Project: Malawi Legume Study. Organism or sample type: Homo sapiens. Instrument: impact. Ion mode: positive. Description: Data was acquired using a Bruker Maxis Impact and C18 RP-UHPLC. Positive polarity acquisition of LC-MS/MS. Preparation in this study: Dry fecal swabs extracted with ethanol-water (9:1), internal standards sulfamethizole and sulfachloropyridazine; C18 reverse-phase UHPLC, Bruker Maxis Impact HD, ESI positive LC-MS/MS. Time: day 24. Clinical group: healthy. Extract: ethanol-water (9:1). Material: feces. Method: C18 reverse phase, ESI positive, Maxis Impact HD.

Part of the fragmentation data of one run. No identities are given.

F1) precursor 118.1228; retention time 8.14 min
strong (>30%): 118.123
medium (5-30%): 100.113 94.943

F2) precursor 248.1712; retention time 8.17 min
strong (>30%): 124.084
medium (5-30%): 230.139 206.135 182.965 148.073 125.085 115.106 112.048

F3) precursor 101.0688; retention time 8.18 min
strong (>30%): 101.070
medium (5-30%): 99.003 83.084

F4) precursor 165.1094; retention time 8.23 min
strong (>30%): 124.086
medium (5-30%): 148.088 147.091 138.093 125.070 84.043 83.062 80.049
weak (<5%): 107.057

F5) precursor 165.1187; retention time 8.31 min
strong (>30%): 124.087
medium (5-30%): 148.085 125.073
weak (<5%): 149.076 134.963 126.055 107.065 84.044

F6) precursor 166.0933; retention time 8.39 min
strong (>30%): 124.087
medium (5-30%): 149.072 125.069
weak (<5%): 155.962 148.092 124.062 121.074 109.045 108.006 107.055 98.132

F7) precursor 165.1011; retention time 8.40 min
strong (>30%): 124.088
medium (5-30%): 148.087 125.088
weak (<5%): 152.012 141.069 137.069 126.081 125.071 124.125 124.057 107.053 106.036 98.062 84.044

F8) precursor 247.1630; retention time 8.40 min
strong (>30%): 124.088
medium (5-30%): 230.147 207.130 206.140 205.090 189.112 178.121 165.120 148.087 136.058 107.964 89.058 83.061 80.948
weak (<5%): 229.148 191.106 188.118 123.071 107.064 82.947

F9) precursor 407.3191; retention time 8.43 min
strong (>30%): 407.317
medium (5-30%): 405.271 405.232 405.183 405.089 339.176 316.884 261.857 234.180 203.034 184.891 179.071 170.035 137.062
weak (<5%): 362.766 304.943 295.227 240.799 234.023 233.031 232.044 198.977 149.023

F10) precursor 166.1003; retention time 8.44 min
strong (>30%): 166.099 124.088
medium (5-30%): 148.087 125.085
weak (<5%): 150.073 149.091 126.078 124.065 123.092 110.070 107.061 85.030 84.959 83.057

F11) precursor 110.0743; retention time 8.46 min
strong (>30%): 110.073 106.015 97.008
medium (5-30%): 100.947 100.010 98.013 88.005

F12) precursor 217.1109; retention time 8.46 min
strong (>30%): 199.094 173.095 158.964 148.089 101.058 90.977 82.946 80.947

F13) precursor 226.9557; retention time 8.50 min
strong (>30%): 90.975
medium (5-30%): 216.999 181.090 170.101 166.043 158.963 135.069 132.969 124.086 124.053 97.101

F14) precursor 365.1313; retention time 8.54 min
strong (>30%): 363.223 363.195 226.952 184.888 158.966 90.975
medium (5-30%): 350.086 346.326 336.890 334.169 325.104 322.134 320.870 311.176 298.175 277.032 267.054 252.880 227.008 209.120 203.088 193.079 161.024 158.938 151.014 147.013 82.944

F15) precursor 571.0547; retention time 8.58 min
strong (>30%): 569.439 569.375 569.253 563.375 553.440 441.254 424.728 352.805 336.925 335.949 329.199 306.215 284.771 284.299 273.166 267.846 267.112 249.144 244.163 235.959 235.126 233.184 233.032 216.920 190.901 184.901 180.114 168.036 101.956 98.084 90.981 81.032

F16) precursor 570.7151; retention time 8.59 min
strong (>30%): 570.717
medium (5-30%): 568.396 563.376 346.797 342.781 338.006 311.218 284.816 273.189 266.999 263.958 215.144 200.963 200.867 175.156 129.097 81.029
weak (<5%): 525.781 477.850 344.797 240.100 184.895 171.006 147.002 131.037

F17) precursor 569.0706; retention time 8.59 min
strong (>30%): 567.368 566.620 566.548 558.042 521.266 495.681 353.941 352.805 337.103 325.890 311.309 304.202 294.938 283.283 282.281 273.193 253.201 244.167 233.173 189.008 184.887 176.136 166.094 151.017 135.080 117.092 87.045

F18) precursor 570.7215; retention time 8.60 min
strong (>30%): 570.721
medium (5-30%): 567.357 302.206 268.047 248.173 247.826 244.167 186.123 175.138 117.092 81.032
weak (<5%): 568.724 568.545 568.418 563.383 505.986 440.493 400.914 371.246 313.200 270.987 261.183 235.880 228.821 90.980

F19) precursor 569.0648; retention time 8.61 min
strong (>30%): 311.316 305.884 302.215 247.827 233.170 158.965 117.091 81.030
medium (5-30%): 567.379 563.384 480.760 467.303 422.841 419.957 405.840 402.919 359.929 350.816 337.111 310.342 306.214 302.701 295.894 294.939 283.286 267.174 255.173 247.109 235.970 208.944 202.903 200.120 157.102 140.076

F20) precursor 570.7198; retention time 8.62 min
strong (>30%): 570.719
medium (5-30%): 567.364 302.870 267.180 186.124 184.889 175.134 117.089 81.033
weak (<5%): 568.383 445.281 384.027 353.794 351.222 242.848 233.179

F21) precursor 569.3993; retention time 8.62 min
strong (>30%): 567.414 310.308 228.820 186.122 184.888 175.132 157.103 81.030
medium (5-30%): 567.270 566.566 525.362 523.894 507.003 501.994 496.776 496.334 467.308 438.208 398.986 389.258 313.190 282.278 279.165 274.112 259.203 175.082 99.079

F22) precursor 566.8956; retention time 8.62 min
strong (>30%): 541.032 539.920 505.334 311.314 310.311 284.812 282.301 273.185 233.177 215.145 175.131 117.089
medium (5-30%): 563.352 438.310 423.967 383.262 371.228 348.985 282.283 267.852 257.167 237.081 213.934 184.889 90.976

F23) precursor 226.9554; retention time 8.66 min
strong (>30%): 158.965 90.975
medium (5-30%): 208.129 183.096 182.890 168.113 168.074 166.125 158.929 156.989 151.077 125.070
weak (<5%): 119.972

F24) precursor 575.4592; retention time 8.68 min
strong (>30%): 575.465 573.496
medium (5-30%): 573.364 572.723 572.046 560.490 515.376 483.818 460.883 364.769 353.177 345.841 342.781 339.109 322.223 321.238 319.132 297.135 291.174 283.181 274.875 263.141 245.105 235.955 232.955 216.932 204.983 194.018 173.117 169.038 168.040 166.136 159.965 123.080 123.032 104.008

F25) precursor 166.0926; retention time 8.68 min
strong (>30%): 124.087
medium (5-30%): 149.089 148.088 125.079 123.090 109.070 84.047
weak (<5%): 150.065 135.176 124.041 108.048 108.002 107.059 83.059 80.052

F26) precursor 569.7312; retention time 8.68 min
strong (>30%): 567.636 562.375 554.406 525.865 521.819 516.347 505.356 424.729 413.724 399.233 361.155 329.197 295.155 283.280 273.192 267.179 244.165 233.181 215.150 212.051 186.126 185.898 184.886 175.131 117.093 115.077 81.029

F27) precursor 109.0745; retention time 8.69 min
strong (>30%): 109.076
medium (5-30%): 98.509

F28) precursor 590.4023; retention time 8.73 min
strong (>30%): 590.401 588.560 587.548
medium (5-30%): 588.461 588.386 587.494 587.429 587.370 587.218 587.069 488.796 393.012 384.087 369.189 365.132 349.273 317.986 311.321 310.313 306.237 291.167 273.190 252.881 236.850 233.174 223.132 216.902 195.969 193.159 186.126 184.889 183.893 175.141 120.977 106.971 81.033

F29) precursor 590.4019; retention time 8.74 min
strong (>30%): 590.401 588.546 587.549
medium (5-30%): 588.410 587.496 587.044 572.135 571.046 494.797 465.031 440.405 419.907 360.248 352.796 310.308 291.225 260.746 252.867 244.166 230.954 226.947 215.144 207.140 186.125 117.076 107.971 101.096 81.031

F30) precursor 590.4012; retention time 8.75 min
strong (>30%): 590.401 588.548 587.552
medium (5-30%): 588.879 588.755 588.387 587.615 587.468 561.386 496.899 352.811 336.916 310.309 267.175 244.164 235.190 234.194 233.173 226.957 215.147 186.121 183.068 175.130 160.920 117.088 81.029 80.953
